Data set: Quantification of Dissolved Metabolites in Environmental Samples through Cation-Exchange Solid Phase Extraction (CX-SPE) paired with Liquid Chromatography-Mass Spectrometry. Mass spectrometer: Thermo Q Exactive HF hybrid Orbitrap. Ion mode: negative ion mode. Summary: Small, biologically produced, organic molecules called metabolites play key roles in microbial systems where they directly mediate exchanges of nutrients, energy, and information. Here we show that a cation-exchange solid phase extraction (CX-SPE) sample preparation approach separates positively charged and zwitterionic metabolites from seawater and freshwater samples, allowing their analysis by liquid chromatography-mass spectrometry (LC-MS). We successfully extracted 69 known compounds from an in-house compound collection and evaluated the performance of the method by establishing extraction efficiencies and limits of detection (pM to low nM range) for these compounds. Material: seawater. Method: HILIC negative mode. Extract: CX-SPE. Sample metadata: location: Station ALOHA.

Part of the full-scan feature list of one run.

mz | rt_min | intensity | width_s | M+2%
134.072 | 2.55 | 2.3e5 | 4 | -
161.083 | 2.55 | 2.1e5 | 4 | -
187.062 | 2.55 | 2.1e5 | 5 | -
160.051 | 2.55 | 2.0e5 | 5 | -
89.014 | 2.55 | 2.0e5 | 6 | -
225.089 | 2.55 | 1.9e5 | 5 | -
190.073 | 2.55 | 1.9e5 | 5 | -
216.089 | 2.55 | 1.9e5 | 4 | -
116.024 | 2.55 | 1.9e5 | 5 | -
119.061 | 2.55 | 1.9e5 | 5 | -
161.046 | 2.55 | 1.8e5 | 4 | -
104.024 | 2.55 | 1.8e5 | 5 | -
200.094 | 2.55 | 1.8e5 | 5 | -
202.073 | 2.55 | 1.8e5 | 4 | -
160.062 | 2.55 | 1.7e5 | 5 | -
210.078 | 2.55 | 1.7e5 | 5 | -
111.019 | 2.55 | 1.7e5 | 6 | -
184.062 | 2.55 | 1.6e5 | 4 | -
185.082 | 2.55 | 1.6e5 | 19 | -
146.035 | 2.55 | 1.6e5 | 5 | -
201.078 | 2.55 | 1.6e5 | 5 | -
135.056 | 2.55 | 1.5e5 | 5 | -
156.056 | 2.55 | 1.5e5 | 5 | -
174.078 | 2.55 | 1.4e5 | 6 | -
173.046 | 2.55 | 1.4e5 | 19 | -
79.029 | 2.55 | 1.4e5 | 6 | -
133.040 | 2.55 | 1.4e5 | 12 | -
158.046 | 2.55 | 1.3e5 | 5 | -
158.072 | 2.55 | 1.2e5 | 5 | -
119.024 | 2.55 | 1.2e5 | 6 | -
196.065 | 2.55 | 1.2e5 | 23 | -
203.093 | 2.55 | 1.2e5 | 4 | -
164.083 | 2.55 | 1.2e5 | 6 | -
115.029 | 2.55 | 1.2e5 | 6 | -
174.067 | 2.55 | 1.2e5 | 5 | -
94.040 | 2.55 | 1.2e5 | 5 | -
188.057 | 2.55 | 1.2e5 | 4 | -
239.106 | 2.55 | 1.1e5 | 5 | -
204.089 | 2.55 | 1.1e5 | 7 | -
164.046 | 2.55 | 1.1e5 | 4 | -
122.071 | 2.55 | 1.1e5 | 5 | -
152.046 | 2.55 | 1.1e5 | 16 | -
200.057 | 2.55 | 1.1e5 | 4 | -
151.062 | 2.55 | 1.0e5 | 7 | -
176.082 | 2.55 | 1.0e5 | 6 | -
188.094 | 2.55 | 9.8e4 | 13 | -
148.062 | 2.55 | 9.6e4 | 12 | -
169.053 | 2.55 | 9.4e4 | 26 | -
179.057 | 2.55 | 8.7e4 | 12 | -
95.060 | 2.55 | 8.4e4 | 5 | -
243.100 | 2.55 | 8.2e4 | 5 | -
142.040 | 2.55 | 8.2e4 | 33 | -
199.062 | 2.55 | 7.8e4 | 18 | -
237.090 | 2.55 | 7.7e4 | 24 | -
117.045 | 2.55 | 7.3e4 | 8 | -
117.018 | 2.55 | 7.3e4 | 18 | -
139.051 | 2.55 | 7.2e4 | 17 | -
205.073 | 2.55 | 7.2e4 | 10 | -
170.046 | 2.55 | 6.6e4 | 6 | -
178.062 | 2.55 | 6.1e4 | 11 | -
101.035 | 2.55 | 6.1e4 | 30 | -
125.071 | 2.55 | 6.0e4 | 15 | -
162.030 | 2.55 | 5.5e4 | 15 | -
153.066 | 2.55 | 5.1e4 | 20 | -
177.042 | 2.55 | 5.0e4 | 8 | -
188.939 | 2.58 | 5.3e4 | 31 | -
173.957 | 2.59 | 7.7e4 | 22 | -
272.019 | 2.61 | 1.5e5 | 135 | -
208.934 | 2.61 | 1.2e5 | 30 | -
144.975 | 2.61 | 7.0e4 | 31 | -
162.959 | 2.61 | 6.7e4 | 31 | -
210.932 | 2.61 | 5.8e4 | 21 | -
141.091 | 2.61 | 5.4e4 | 13 | -
174.954 | 2.61 | 5.0e4 | 10 | -
154.947 | 2.62 | 2.3e5 | 30 | -
100.039 | 2.62 | 1.4e5 | 90 | -
147.067 | 2.64 | 4.0e5 | 13 | -
66.009 | 2.64 | 3.9e5 | 4 | -
122.035 | 2.64 | 3.1e5 | 13 | -
162.078 | 2.64 | 2.0e5 | 9 | -
160.062 | 2.64 | 1.4e5 | 5 | -
109.051 | 2.64 | 1.1e5 | 4 | -
98.035 | 2.64 | 8.2e4 | 15 | -
137.046 | 2.64 | 7.9e4 | 5 | -
134.059 | 2.64 | 6.4e4 | 11 | -
200.057 | 2.64 | 5.8e4 | 10 | -
102.055 | 2.66 | 1.1e5 | 53 | -
154.998 | 2.66 | 7.1e4 | 13 | -
111.008 | 2.66 | 6.4e4 | 22 | -
232.925 | 2.69 | 5.7e4 | 24 | -
227.196 | 2.69 | 5.5e4 | 10 | -
146.965 | 2.69 | 5.3e4 | 20 | -
61.002 | 2.70 | 2.0e5 | 6 | -
131.071 | 2.70 | 1.9e5 | 30 | -
312.012 | 2.70 | 6.3e4 | 31 | -
152.986 | 2.70 | 5.1e4 | 13 | -
179.972 | 2.72 | 2.0e5 | 9 | -
122.967 | 2.72 | 1.5e5 | 145 | -
389.814 | 2.72 | 9.7e4 | 8 | -
85.040 | 2.72 | 8.1e4 | 36 | -
